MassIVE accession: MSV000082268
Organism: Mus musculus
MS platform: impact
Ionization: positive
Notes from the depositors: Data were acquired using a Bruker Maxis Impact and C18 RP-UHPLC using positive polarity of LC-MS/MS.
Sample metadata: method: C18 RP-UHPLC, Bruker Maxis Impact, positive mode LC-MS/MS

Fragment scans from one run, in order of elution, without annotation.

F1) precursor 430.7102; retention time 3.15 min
86.0956, 2134;
110.0692, 561;
130.0636, 769;
132.0989, 569;
157.0735, 3354;
158.0762, 621;
159.0894, 565;
201.1220, 473;
203.0793, 9999;
204.0828, 1349;
242.0729, 458;
268.0857, 821;
283.1006, 672;
284.0862, 518;
312.0760, 868;
316.1671, 778;
329.1062, 1432;
330.1063, 492

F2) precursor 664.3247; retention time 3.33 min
128.1056, 539;
129.1002, 2293;
136.0730, 800;
173.1264, 9999;
174.1292, 949;
201.1214, 1853;
217.0798, 609;
226.1533, 3603;
245.0755, 1091;
316.1489, 1153;
328.1122, 1556;
346.1227, 1485;
355.1969, 1520;
423.2226, 1061;
491.1760, 742;
520.2754, 4406;
521.2798, 1443;
619.3419, 570

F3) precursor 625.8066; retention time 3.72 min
86.0958, 400;
120.0785, 373;
136.0737, 726;
185.1621, 289;
201.1201, 651;
246.1210, 522;
283.1763, 333;
411.2592, 604;
475.9887, 321;
477.9904, 393;
478.9900, 359;
540.0062, 1072;
541.0078, 1015;
558.0168, 382;
559.0181, 433;
622.0286, 5263;
623.0315, 9999;
624.0328, 1789

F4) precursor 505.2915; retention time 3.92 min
86.0955, 1290;
102.0655, 729;
120.0839, 774;
133.0844, 1784;
136.0717, 494;
137.0586, 466;
138.0866, 1133;
159.0886, 2217;
175.1111, 500;
177.1135, 477;
201.1175, 741;
217.1190, 460;
260.1339, 679;
265.1953, 500;
272.1256, 9999;
273.1291, 2076;
274.1436, 488;
367.1637, 460

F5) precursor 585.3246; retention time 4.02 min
86.0957, 3032;
120.0779, 1593;
132.1007, 1888;
155.0794, 2298;
183.1103, 1189;
200.1388, 1166;
211.1051, 1132;
219.1345, 3340;
228.1334, 7406;
229.1503, 1166;
284.1220, 6855;
286.1509, 1330;
369.2126, 1615;
397.2039, 3828;
496.2758, 1211;
582.3208, 9999;
582.8239, 6669;
583.3273, 2873

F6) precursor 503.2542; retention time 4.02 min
107.0473, 1232;
109.0995, 831;
120.0783, 768;
126.0210, 722;
138.0901, 2148;
147.1147, 882;
215.1404, 671;
260.1286, 745;
272.1265, 9999;
273.1310, 1512;
281.2265, 2378;
323.2330, 2968;
324.2385, 682;
366.1737, 1667;
367.1740, 820;
379.1465, 974;
448.2524, 3862;
449.2500, 945

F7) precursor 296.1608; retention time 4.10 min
83.0845, 1511;
124.0727, 5927;
125.0818, 3513;
126.0885, 2118;
136.0741, 2118;
164.0682, 3730;
180.1018, 1651;
211.1201, 4345;
212.1287, 2639;
225.1363, 2406;
226.1421, 965;
269.1299, 1059;
270.1375, 2802;
271.1416, 2905;
272.1463, 1005;
283.1405, 1636;
285.1594, 9999;
286.1621, 2320

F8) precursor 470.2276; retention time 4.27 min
119.0851, 579;
121.1011, 434;
139.0496, 625;
145.0958, 425;
159.1171, 617;
160.0738, 680;
211.1409, 595;
272.1266, 1671;
310.1447, 476;
317.1466, 621;
335.2372, 838;
345.1438, 9999;
346.1454, 2118;
353.2466, 940;
433.2191, 540;
435.2218, 498;
451.2195, 438;
468.2637, 451

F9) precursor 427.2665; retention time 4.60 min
93.0685, 431;
133.0978, 511;
139.0740, 448;
147.0775, 556;
157.1004, 975;
159.1091, 567;
165.0890, 442;
185.1317, 488;
199.1416, 635;
205.1568, 437;
353.2474, 437;
371.2537, 925;
373.2760, 482;
400.1338, 476;
427.2650, 9999

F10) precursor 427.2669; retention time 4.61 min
107.0466, 934;
119.0851, 777;
121.0981, 675;
131.0816, 627;
133.0977, 1104;
135.0782, 634;
135.1132, 954;
145.0971, 763;
147.1157, 634;
159.1140, 613;
197.1307, 661;
211.1453, 839;
353.2459, 1942;
371.2576, 859;
372.2605, 661;
400.1292, 634;
425.2469, 695;
427.2665, 9999

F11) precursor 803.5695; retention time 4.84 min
323.2351, 597;
341.2462, 9999;
342.2492, 2455;
343.2529, 299;
355.2620, 925;
356.2647, 271;
359.2568, 5009;
360.2599, 1222;
373.2726, 795;
374.2758, 236;
377.2673, 594;
412.3046, 610

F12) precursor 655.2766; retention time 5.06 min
126.0205, 1743;
147.1154, 536;
149.0932, 570;
266.1049, 550;
303.1751, 665;
355.2610, 767;
653.3654, 570;
655.2771, 9999

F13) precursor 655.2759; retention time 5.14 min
277.2177, 204;
307.0786, 202;
373.2754, 192;
469.2593, 357;
653.4131, 192;
655.2773, 9999

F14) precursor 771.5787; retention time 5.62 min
181.1203, 227;
215.1784, 214;
233.1519, 215;
283.2395, 412;
307.2408, 317;
325.2498, 1496;
326.2516, 444;
339.2662, 320;
343.2617, 9999;
344.2647, 2798;
345.2666, 392;
357.2771, 2217;
358.2809, 542;
361.2715, 1385;
362.2751, 379;
373.2738, 215

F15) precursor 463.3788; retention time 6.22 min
109.0974, 336;
121.1017, 463;
149.0943, 9999;
150.0965, 1875;
151.0705, 1167;
161.0973, 326;
163.1490, 254;
165.0876, 372;
175.1092, 264;
189.1248, 776;
191.1047, 401;
201.1225, 254;
205.1176, 319;
337.2512, 254;
461.2541, 293

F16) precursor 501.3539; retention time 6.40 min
483.3439, 4936;
484.3423, 1958;
485.3593, 1279;
499.3413, 1774;
501.3544, 9999

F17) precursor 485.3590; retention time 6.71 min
313.2727, 206;
383.1606, 212;
401.1682, 569;
419.1765, 1090;
437.1910, 429;
467.3544, 217;
485.3597, 9999

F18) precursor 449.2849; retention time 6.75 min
123.1178, 501;
135.0800, 884;
137.0569, 1891;
149.0930, 597;
177.0917, 467;
189.1258, 546;
449.2861, 9999

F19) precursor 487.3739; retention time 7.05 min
135.1154, 373;
145.0986, 298;
149.1013, 291;
151.0713, 511;
159.1135, 281;
311.3076, 316;
312.3178, 277;
337.2755, 607;
341.3042, 799;
342.3042, 742;
343.3090, 1946;
344.3150, 348;
371.2504, 277;
484.3282, 277;
485.3163, 479;
485.3568, 710;
487.3737, 9999

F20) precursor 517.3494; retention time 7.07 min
176.9866, 211;
425.2484, 232;
514.3257, 156;
515.3284, 1225;
517.3510, 9999

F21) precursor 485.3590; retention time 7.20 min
155.0105, 337;
189.1649, 214;
235.1675, 294;
321.2752, 214;
467.3521, 206;
483.3290, 355;
485.3597, 9999

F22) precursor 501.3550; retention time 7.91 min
329.1964, 242;
468.3291, 320;
498.3291, 1192;
499.3325, 1049;
501.3553, 9999

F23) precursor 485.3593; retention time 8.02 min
186.0609, 88;
321.2751, 2644;
322.2795, 580;
323.2829, 78;
451.3067, 55;
467.3494, 82;
482.3679, 73;
483.3618, 362;
485.3600, 9999

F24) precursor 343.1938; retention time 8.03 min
123.0103, 500;
183.0338, 557;
201.0357, 417;
211.0633, 392;
343.1923, 9999

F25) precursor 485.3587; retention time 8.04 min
165.0895, 134;
186.0625, 191;
321.2754, 4865;
322.2779, 953;
323.2816, 97;
483.3436, 239;
485.3586, 9999

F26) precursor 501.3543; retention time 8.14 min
121.1011, 485;
499.3376, 1972;
501.3550, 9999

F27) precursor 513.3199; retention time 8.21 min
107.0835, 803;
135.1132, 522;
147.1128, 868;
149.1286, 901;
169.0818, 594;
181.0848, 744;
182.0580, 594;
189.0874, 640;
195.1002, 587;
197.0786, 9999;
198.0820, 796;
219.1021, 581;
223.0929, 966;
231.0968, 1070;
235.0937, 555;
237.1068, 816;
263.1241, 718;
511.3412, 1194

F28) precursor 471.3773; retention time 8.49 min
187.0338, 7216;
188.0392, 727;
205.0441, 411;
417.3696, 732;
469.3304, 1886;
471.3752, 9999

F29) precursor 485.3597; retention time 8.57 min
483.3436, 9999;
485.3570, 1357

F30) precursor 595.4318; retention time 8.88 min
279.2314, 460;
316.1998, 1299;
317.2120, 679;
389.3413, 518;
557.4515, 379;
593.4188, 2165;
593.4750, 411;
595.4330, 9999

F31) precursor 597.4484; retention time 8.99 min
175.1087, 127;
189.1204, 141;
205.1163, 240;
219.1337, 308;
247.1314, 148;
259.1997, 263;
261.1442, 151;
316.2009, 443;
317.2063, 334;
318.2160, 1012;
319.2164, 232;
350.2052, 193;
594.4182, 192;
595.4340, 6230;
597.4488, 9999
